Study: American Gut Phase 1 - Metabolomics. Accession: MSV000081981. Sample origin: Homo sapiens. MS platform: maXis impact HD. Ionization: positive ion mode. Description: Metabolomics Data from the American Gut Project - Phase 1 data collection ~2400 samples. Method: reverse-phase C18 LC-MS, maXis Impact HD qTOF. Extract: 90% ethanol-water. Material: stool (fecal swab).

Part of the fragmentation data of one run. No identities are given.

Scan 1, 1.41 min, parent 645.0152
Mass, Relative
241.9442, 37
248.0342, 35
282.9992, 25
311.7404, 20
433.0128, 23
501.8493, 30
507.0201, 28
645.0083, 100

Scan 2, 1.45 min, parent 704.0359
Mass, Relative
412.8028, 7
446.7985, 7
463.0268, 6
515.3206, 9
554.5064, 6
622.0284, 7
643.2552, 7
644.0081, 100
645.0151, 24
648.2774, 7

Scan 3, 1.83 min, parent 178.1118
Mass, Relative
84.9578, 56
91.0546, 35
92.0593, 96
118.0897, 45
119.0473, 100
132.0033, 58
136.0752, 45
150.0081, 36

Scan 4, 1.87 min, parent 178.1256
Mass, Relative
91.0534, 6
119.0494, 36
130.9412, 6
150.0157, 6
162.0096, 5
162.0883, 5
178.1231, 100

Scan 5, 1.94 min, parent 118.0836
Mass, Relative
99.0029, 8
118.0858, 100

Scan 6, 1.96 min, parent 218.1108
Mass, Relative
151.0096, 100
175.9389, 72
176.9763, 50
181.1552, 100
193.9962, 72
194.9392, 81

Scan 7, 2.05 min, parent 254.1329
Mass, Relative
88.0498, 5
89.0616, 30
103.0390, 12
133.0826, 26
175.0459, 5
177.1120, 8
207.1232, 23
208.1256, 5
239.1486, 100
240.1505, 6

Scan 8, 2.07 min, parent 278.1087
Mass, Relative
142.9980, 13
150.0137, 12
163.0329, 19
173.0121, 16
174.9920, 13
227.1283, 20
251.0904, 19
265.7841, 14
276.0647, 27
276.1078, 100

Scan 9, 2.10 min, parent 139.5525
Mass, Relative
113.0308, 58
114.9804, 30
126.0469, 100
126.1365, 36
138.0517, 51

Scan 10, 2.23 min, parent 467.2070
Mass, Relative
207.0511, 6
241.1337, 4
266.0398, 6
284.1794, 4
295.0653, 5
305.1538, 12
332.0081, 5
368.9856, 5
392.8611, 4
467.2066, 100

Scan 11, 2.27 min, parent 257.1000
Mass, Relative
110.0599, 12
135.0995, 12
137.0085, 10
196.0919, 16
198.1069, 7
213.9454, 9
239.1491, 8
240.2004, 9
257.1014, 100

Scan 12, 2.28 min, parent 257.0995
Mass, Relative
140.0680, 6
141.0154, 5
157.9712, 6
197.0484, 7
199.0592, 7
220.8964, 5
224.9450, 5
225.0464, 8
239.1466, 29
257.0994, 100

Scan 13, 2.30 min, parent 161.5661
Mass, Relative
87.0428, 13
100.9931, 31
108.9524, 18
117.0384, 27
121.9756, 18
126.0451, 34
138.8568, 18
139.0518, 100
143.0050, 12
155.9723, 15

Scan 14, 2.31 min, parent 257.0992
Mass, Relative
117.0749, 4
140.0660, 6
202.9029, 11
212.0735, 11
239.1417, 14
253.0575, 6
257.0992, 100

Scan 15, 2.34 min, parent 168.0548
Mass, Relative
84.8859, 8
84.9604, 17
111.0456, 5
125.0922, 5
126.0474, 8
126.9636, 5
143.9928, 10
146.0401, 11
165.9388, 5
168.0546, 100

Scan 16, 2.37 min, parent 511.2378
Mass, Relative
142.0592, 2
288.6826, 2
293.1050, 2
349.1847, 16
350.1923, 3
420.2570, 2
426.1896, 2
508.2446, 3
509.1622, 12
511.2361, 100

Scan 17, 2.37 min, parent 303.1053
Mass, Relative
169.0550, 10
184.0353, 13
253.0708, 14
260.0789, 11
266.9118, 11
278.9879, 12
279.0777, 12
280.8708, 14
284.1042, 10
303.1060, 100

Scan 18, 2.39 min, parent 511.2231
Mass, Relative
169.0348, 12
242.9919, 10
315.9391, 10
328.1138, 10
349.1858, 37
350.1824, 12
396.1976, 10
508.2621, 13
509.0793, 17
509.1667, 100

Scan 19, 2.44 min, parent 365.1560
Mass, Relative
305.1604, 3
319.1322, 3
363.1617, 97
365.1568, 100

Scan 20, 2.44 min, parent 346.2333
Mass, Relative
89.0597, 41
133.0858, 43
134.0891, 5
177.1119, 16
221.1378, 4
283.1737, 4
327.2007, 100
328.2039, 30
329.2050, 4
344.2296, 6

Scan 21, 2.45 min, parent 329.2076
Mass, Relative
89.0595, 100
90.0625, 7
133.0856, 100
134.0898, 8
177.1111, 47
178.1146, 6
221.1371, 8
239.1479, 7
283.1740, 5
327.2015, 99

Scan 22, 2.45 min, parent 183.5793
Mass, Relative
97.9655, 16
126.0432, 29
131.8563, 10
139.0479, 20
141.9563, 11
145.0158, 14
148.0561, 32
159.9683, 19
161.0658, 100
163.0274, 30

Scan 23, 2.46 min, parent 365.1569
Mass, Relative
305.1570, 7
363.1620, 100
365.1573, 30

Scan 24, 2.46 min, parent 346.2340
Mass, Relative
89.0596, 39
133.0854, 42
134.0897, 5
177.1113, 21
221.1376, 4
283.1752, 3
327.2012, 100
328.2042, 28
329.2055, 4
344.2272, 6

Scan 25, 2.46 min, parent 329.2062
Mass, Relative
89.0595, 90
90.0626, 6
133.0856, 100
134.0901, 9
177.1124, 41
178.1151, 6
221.1390, 7
239.1471, 8
283.1780, 6
327.2007, 91

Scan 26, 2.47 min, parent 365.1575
Mass, Relative
305.1580, 11
363.1620, 100
365.1617, 12

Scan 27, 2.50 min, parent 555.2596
Mass, Relative
239.0896, 3
247.1764, 5
265.0956, 3
354.8562, 5
372.2346, 3
393.2076, 21
437.2390, 4
538.8234, 4
553.1901, 38
555.2636, 100

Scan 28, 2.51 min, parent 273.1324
Mass, Relative
102.0181, 4
159.1210, 4
182.0996, 6
208.1273, 5
210.1151, 6
231.9773, 4
250.9515, 5
273.1302, 100

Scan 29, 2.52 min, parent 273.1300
Mass, Relative
225.9599, 4
228.9303, 5
235.9362, 3
249.0974, 4
256.2645, 4
273.1326, 100

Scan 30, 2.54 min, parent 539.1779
Mass, Relative
214.9509, 9
278.1319, 9
419.2217, 18
432.8348, 10
438.2386, 11
523.2617, 11
526.7103, 10
537.2093, 17
537.2491, 10
539.1786, 100

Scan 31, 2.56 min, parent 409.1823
Mass, Relative
149.1335, 2
275.1125, 2
305.1542, 3
407.1417, 3
407.1888, 100
409.1837, 86

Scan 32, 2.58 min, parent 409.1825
Mass, Relative
349.1837, 7
407.1887, 97
409.1839, 100

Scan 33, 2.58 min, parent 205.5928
Mass, Relative
117.0408, 7
119.0015, 11
139.0513, 11
145.0184, 13
152.0579, 6
158.1137, 6
161.0651, 36
183.0785, 100
184.0788, 6
189.0459, 11

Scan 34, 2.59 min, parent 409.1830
Mass, Relative
349.1847, 9
407.1888, 100
409.1849, 29

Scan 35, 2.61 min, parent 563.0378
Mass, Relative
156.0114, 3
271.0305, 3
293.0134, 100
294.0145, 14
295.0105, 8
311.0206, 2
313.0151, 2
344.9886, 2
481.2559, 12

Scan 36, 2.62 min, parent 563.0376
Mass, Relative
271.0319, 4
293.0136, 100
294.0220, 11
295.0076, 9
303.1617, 2
311.0264, 6
363.9089, 2
481.2571, 19
482.2622, 5

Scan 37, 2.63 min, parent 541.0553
Mass, Relative
116.0330, 4
156.0105, 52
157.0150, 5
271.0311, 100
272.0272, 11
273.0255, 9
459.2722, 4

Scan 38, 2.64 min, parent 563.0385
Mass, Relative
156.0104, 6
271.0310, 4
292.9640, 2
293.0145, 100
294.0114, 17
295.0115, 7
311.0192, 3
481.2641, 16
482.2737, 5
549.2798, 3

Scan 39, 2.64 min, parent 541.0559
Mass, Relative
92.0495, 2
108.0446, 8
156.0111, 41
157.0110, 5
270.9333, 2
271.0321, 100
271.1081, 2
272.0369, 20
273.0273, 9
403.1638, 2

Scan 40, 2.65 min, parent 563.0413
Mass, Relative
77.1081, 5
274.9836, 4
293.0142, 100
294.0204, 13
295.0156, 11
326.9958, 5
449.9890, 4
481.2604, 15
520.4444, 4
549.2845, 5

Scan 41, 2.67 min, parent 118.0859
Mass, Relative
107.9474, 5
118.0861, 100

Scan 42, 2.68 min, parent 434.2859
Mass, Relative
89.0597, 29
133.0858, 34
177.1120, 21
221.1378, 7
327.2021, 3
371.2290, 3
415.2540, 100
416.2568, 26
417.2599, 5
432.2797, 33

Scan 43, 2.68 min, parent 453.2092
Mass, Relative
275.1122, 2
451.2155, 70
453.2101, 100

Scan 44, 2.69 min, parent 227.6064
Mass, Relative
126.0451, 19
145.0170, 14
161.0642, 61
163.0237, 26
174.0743, 33
183.0754, 74
189.0428, 55
190.9131, 13
205.0922, 100
207.0545, 50

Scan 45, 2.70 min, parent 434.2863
Mass, Relative
89.0596, 30
133.0856, 36
177.1119, 21
221.1382, 7
265.1649, 3
327.2018, 4
415.2534, 100
416.2565, 25
417.2594, 5
432.2800, 32

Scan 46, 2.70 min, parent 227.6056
Mass, Relative
139.0532, 21
145.0177, 33
161.0633, 37
163.0269, 14
163.9399, 10
183.0764, 82
189.0415, 39
196.0455, 15
205.0908, 100
207.0540, 54

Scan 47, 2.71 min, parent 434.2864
Mass, Relative
89.0597, 28
133.0856, 34
177.1114, 19
221.1377, 7
327.2005, 3
371.2279, 4
415.2537, 100
416.2571, 24
417.2591, 5
432.2800, 35

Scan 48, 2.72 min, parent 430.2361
Mass, Relative
89.0597, 34
103.0379, 4
133.0856, 35
177.1115, 18
221.1369, 6
265.1640, 2
327.2027, 2
371.2298, 3
415.2534, 100
416.2567, 12

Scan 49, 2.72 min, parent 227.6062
Mass, Relative
115.0901, 21
145.0195, 33
161.0621, 34
174.0715, 24
183.0784, 79
186.9577, 16
189.0424, 31
205.0398, 15
205.0912, 100
207.0527, 37

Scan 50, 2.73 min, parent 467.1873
Mass, Relative
142.0333, 8
171.8527, 8
174.8803, 8
251.0000, 7
267.0869, 10
314.9530, 7
349.1863, 8
379.1853, 10
465.1923, 100
467.1898, 95

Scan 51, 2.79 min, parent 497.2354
Mass, Relative
124.0397, 2
373.0951, 2
451.2156, 2
495.2400, 74
497.2375, 100

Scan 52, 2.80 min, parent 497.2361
Mass, Relative
437.2345, 8
495.2409, 100
497.2360, 70

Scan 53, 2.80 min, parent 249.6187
Mass, Relative
124.0389, 27
145.0180, 28
161.0669, 23
163.0281, 11
183.0794, 20
189.0412, 34
205.0890, 32
207.0555, 39
227.1059, 100
233.0698, 25

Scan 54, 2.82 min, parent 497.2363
Mass, Relative
437.2329, 9
495.2405, 100
497.2366, 27

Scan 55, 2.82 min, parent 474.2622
Mass, Relative
87.0435, 2
89.0598, 34
103.0383, 4
133.0857, 38
177.1124, 17
221.1374, 5
371.2303, 3
415.2528, 3
459.2806, 100
460.2838, 15

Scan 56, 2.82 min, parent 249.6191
Mass, Relative
81.0336, 18
106.0293, 25
145.0197, 25
161.0639, 16
189.0443, 48
197.0816, 15
205.0902, 39
207.0560, 50
227.1044, 100
233.0706, 91

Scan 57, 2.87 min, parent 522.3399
Mass, Relative
89.0596, 45
133.0858, 49
177.1116, 22
221.1375, 7
265.1628, 5
503.3062, 100
504.3096, 23
505.3135, 4
520.3327, 96
522.3383, 5

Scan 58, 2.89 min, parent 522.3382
Mass, Relative
89.0597, 31
133.0857, 36
177.1118, 19
221.1381, 7
265.1647, 5
503.3061, 100
504.3094, 24
505.3112, 5
520.3326, 98
522.3384, 6

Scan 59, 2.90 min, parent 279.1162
Mass, Relative
86.0974, 19
131.0680, 33
160.0466, 43
182.0567, 47
183.0832, 20
205.0193, 33
227.0976, 19
227.1168, 26
248.0332, 21
279.1153, 100

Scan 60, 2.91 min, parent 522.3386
Mass, Relative
89.0598, 41
133.0856, 40
177.1119, 19
221.1375, 6
265.1636, 3
503.3055, 100
504.3094, 21
505.3111, 6
520.3330, 89
522.3384, 5

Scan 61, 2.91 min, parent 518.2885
Mass, Relative
87.0438, 3
89.0598, 32
133.0857, 38
177.1115, 19
221.1386, 7
265.1661, 4
309.1887, 4
459.2791, 4
503.3064, 100
504.3106, 16

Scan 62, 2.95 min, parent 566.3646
Mass, Relative
89.0599, 23
133.0858, 27
177.1120, 13
221.1378, 4
265.1635, 2
547.3328, 62
548.3361, 17
549.3387, 4
564.3594, 100
566.3654, 6

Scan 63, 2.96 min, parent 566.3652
Mass, Relative
89.0596, 22
133.0858, 26
177.1116, 13
221.1377, 4
265.1637, 3
547.3326, 65
548.3361, 17
549.3387, 4
564.3592, 100
566.3650, 6

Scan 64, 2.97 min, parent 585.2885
Mass, Relative
319.1302, 1
525.2938, 2
583.2938, 56
585.2880, 100

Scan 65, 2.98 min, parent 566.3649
Mass, Relative
89.0597, 22
133.0856, 26
177.1117, 13
221.1380, 4
265.1636, 3
547.3320, 65
548.3356, 16
549.3383, 4
564.3583, 100
566.3655, 7

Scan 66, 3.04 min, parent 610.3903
Mass, Relative
89.0597, 19
133.0856, 21
177.1119, 10
221.1376, 3
265.1639, 2
591.3588, 44
592.3626, 12
593.3655, 3
608.3850, 100
610.3897, 7

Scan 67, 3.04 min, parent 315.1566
Mass, Relative
89.0597, 12
166.0896, 7
177.1100, 4
189.0449, 7
196.0882, 5
218.1001, 5
233.0650, 9
277.0970, 9
293.1449, 14
315.1563, 100

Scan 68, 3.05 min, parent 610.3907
Mass, Relative
89.0595, 18
133.0856, 22
177.1119, 9
221.1374, 3
591.3583, 43
592.3608, 12
593.3646, 3
608.3851, 100
610.3901, 7

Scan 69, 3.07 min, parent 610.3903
Mass, Relative
87.0442, 3
89.0595, 30
133.0856, 31
177.1113, 10
221.1379, 2
591.3586, 38
592.3627, 12
593.3653, 2
608.3854, 100
610.3904, 8

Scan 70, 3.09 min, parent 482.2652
Mass, Relative
89.0608, 17
177.1106, 8
310.1703, 4
319.1709, 7
341.1802, 4
417.2473, 5
471.2438, 12
479.2451, 100
480.0840, 4
480.2528, 40

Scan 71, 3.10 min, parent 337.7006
Mass, Relative
89.0590, 95
133.0855, 75
144.0770, 79
166.0901, 100
177.1107, 21
188.1031, 71
210.1166, 40
315.1587, 20
329.1864, 40
329.6917, 30

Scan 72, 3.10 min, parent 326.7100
Mass, Relative
89.0592, 100
124.0814, 13
133.0857, 70
155.0994, 28
164.0700, 18
166.0891, 15
177.1118, 47
182.0819, 30
188.1026, 13
221.1389, 20

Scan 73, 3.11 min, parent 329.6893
Mass, Relative
89.0590, 100
133.0855, 46
144.0767, 58
166.0910, 45
177.1123, 33
188.1024, 34
210.1167, 10
221.1395, 12
232.1300, 9
265.1635, 8

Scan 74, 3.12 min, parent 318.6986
Mass, Relative
80.0547, 16
89.0596, 100
90.0632, 8
102.0672, 19
124.0804, 21
133.0858, 90
146.0950, 13
155.0989, 32
177.1117, 51
221.1401, 9

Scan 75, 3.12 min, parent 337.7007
Mass, Relative
89.0599, 100
133.0853, 80
144.0772, 64
166.0904, 59
177.1122, 21
188.1026, 29
210.1153, 36
232.1267, 20
233.0705, 22
329.1868, 50

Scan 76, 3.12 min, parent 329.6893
Mass, Relative
89.0599, 100
90.0626, 4
133.0856, 50
134.0978, 4
144.0784, 49
166.0887, 47
177.1126, 15
188.1012, 21
210.1175, 12
221.1352, 6

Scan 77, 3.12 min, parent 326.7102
Mass, Relative
89.0599, 100
133.0855, 67
144.0782, 16
155.0996, 15
164.0700, 18
166.0920, 18
177.1110, 50
182.0814, 31
199.1253, 14
221.1376, 20

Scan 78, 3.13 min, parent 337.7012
Mass, Relative
89.0599, 100
133.0844, 57
166.0910, 35
177.1128, 40
188.1009, 30
207.0525, 31
210.1174, 25
232.1332, 27
315.1555, 28
315.6593, 25

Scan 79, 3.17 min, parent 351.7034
Mass, Relative
89.0599, 100
133.0851, 71
134.0889, 9
144.0773, 62
166.0894, 70
175.0969, 8
177.1126, 20
188.1014, 32
210.1177, 12
221.1361, 9

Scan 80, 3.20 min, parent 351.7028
Mass, Relative
89.0585, 100
133.0848, 90
144.0768, 62
166.0896, 60
177.1126, 40
187.9888, 10
188.1010, 30
210.1145, 13
265.1764, 8
283.1780, 9

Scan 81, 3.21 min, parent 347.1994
Mass, Relative
80.0546, 13
89.0600, 100
102.0688, 35
133.0869, 81
146.0949, 13
155.1001, 12
175.0975, 11
177.1123, 60
199.1278, 14
340.2099, 13

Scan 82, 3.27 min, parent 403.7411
Mass, Relative
89.0606, 100
133.0868, 65
144.0758, 21
166.0917, 38
177.1121, 25
188.1037, 25
210.1175, 17
221.1385, 17
232.1293, 19
395.2282, 32

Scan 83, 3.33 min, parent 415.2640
Mass, Relative
89.0597, 100
133.0854, 96
134.0889, 11
144.0781, 21
155.1000, 23
166.0905, 18
177.1122, 48
199.1269, 26
221.1374, 24
413.2053, 18

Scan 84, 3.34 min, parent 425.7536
Mass, Relative
89.0591, 100
133.0858, 80
144.0781, 34
166.0901, 39
177.1122, 47
188.1025, 46
210.1165, 29
221.1365, 26
232.1307, 31
417.2403, 68

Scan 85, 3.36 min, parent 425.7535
Mass, Relative
89.0597, 100
133.0857, 59
144.0769, 24
166.0876, 26
177.1125, 41
210.1170, 24
406.2521, 18
406.7493, 14
417.2426, 41
417.7360, 21

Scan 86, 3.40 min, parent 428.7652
Mass, Relative
80.0555, 12
87.0452, 20
89.0597, 100
102.0683, 17
124.0809, 15
133.0853, 67
155.0979, 20
177.1123, 32
199.1284, 20
221.1417, 17

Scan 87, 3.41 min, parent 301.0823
Mass, Relative
106.0281, 44
124.0393, 100
125.0406, 13
158.1046, 6
185.0778, 5
207.0659, 6
210.0986, 5
235.1424, 5
245.1429, 5
301.0831, 64

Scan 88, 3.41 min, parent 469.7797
Mass, Relative
89.0592, 100
133.0853, 88
144.0746, 29
166.0914, 28
177.1122, 61
188.1026, 36
210.1163, 36
221.1390, 35
461.2621, 54
461.7704, 30

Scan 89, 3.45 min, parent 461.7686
Mass, Relative
89.0600, 100
133.0857, 84
134.0887, 14
144.0754, 16
155.0980, 13
166.0916, 34
177.1154, 45
188.1023, 24
210.1158, 16
232.1296, 12

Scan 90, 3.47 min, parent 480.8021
Mass, Relative
89.0594, 86
133.0855, 100
144.0764, 17
166.0905, 12
177.1121, 49
188.1051, 11
199.1240, 15
221.1391, 38
243.1549, 16
479.2476, 27

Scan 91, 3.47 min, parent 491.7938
Mass, Relative
89.0591, 100
133.0854, 91
166.0897, 34
177.1130, 74
188.1029, 46
221.1389, 35
254.1421, 43
472.2922, 37
483.2795, 77
483.7825, 50

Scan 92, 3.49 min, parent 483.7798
Mass, Relative
89.0586, 100
133.0857, 94
144.0774, 58
166.0906, 21
168.1060, 16
177.1131, 73
188.1037, 32
199.1272, 20
210.1155, 17
232.1330, 19

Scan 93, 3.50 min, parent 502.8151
Mass, Relative
89.0595, 82
133.0855, 100
144.0790, 14
166.0892, 14
177.1124, 55
199.1266, 27
221.1385, 40
265.1631, 16
353.2172, 12
501.2607, 31

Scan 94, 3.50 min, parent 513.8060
Mass, Relative
89.0600, 100
133.0856, 87
177.1114, 36
232.1300, 23
494.3044, 24
502.8146, 20
505.2923, 54
505.7945, 25
506.2982, 21
513.8063, 33

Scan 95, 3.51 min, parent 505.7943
Mass, Relative
89.0602, 74
133.0857, 100
134.0920, 11
166.0899, 11
177.1125, 44
188.1014, 10
210.1175, 20
221.1378, 24
232.1309, 18
243.1517, 10

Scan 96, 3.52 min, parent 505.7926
Mass, Relative
89.0596, 81
133.0858, 100
144.0785, 18
155.0982, 23
166.0886, 20
177.1118, 62
188.1038, 22
199.1245, 23
221.1402, 27
232.1289, 19

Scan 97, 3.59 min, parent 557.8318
Mass, Relative
89.0598, 87
133.0853, 100
177.1111, 62
221.1391, 36
546.8361, 46
549.3213, 78
549.8209, 54
550.3235, 31
555.3542, 34
557.8333, 78

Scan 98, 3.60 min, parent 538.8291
Mass, Relative
80.0543, 11
89.0595, 69
102.0686, 13
124.0821, 26
133.0856, 100
155.0989, 29
177.1101, 83
199.1253, 20
221.1370, 44
265.1694, 11

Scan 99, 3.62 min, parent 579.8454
Mass, Relative
89.0602, 77
133.0853, 71
177.1122, 56
568.8608, 61
569.3596, 48
571.3342, 79
571.8373, 40
577.3688, 44
577.8672, 49
579.8463, 100

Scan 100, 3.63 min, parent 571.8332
Mass, Relative
89.0598, 75
133.0867, 100
166.0923, 22
177.1118, 41
188.1024, 21
199.1236, 13
210.1157, 13
221.1343, 17
254.1427, 13
568.8589, 12
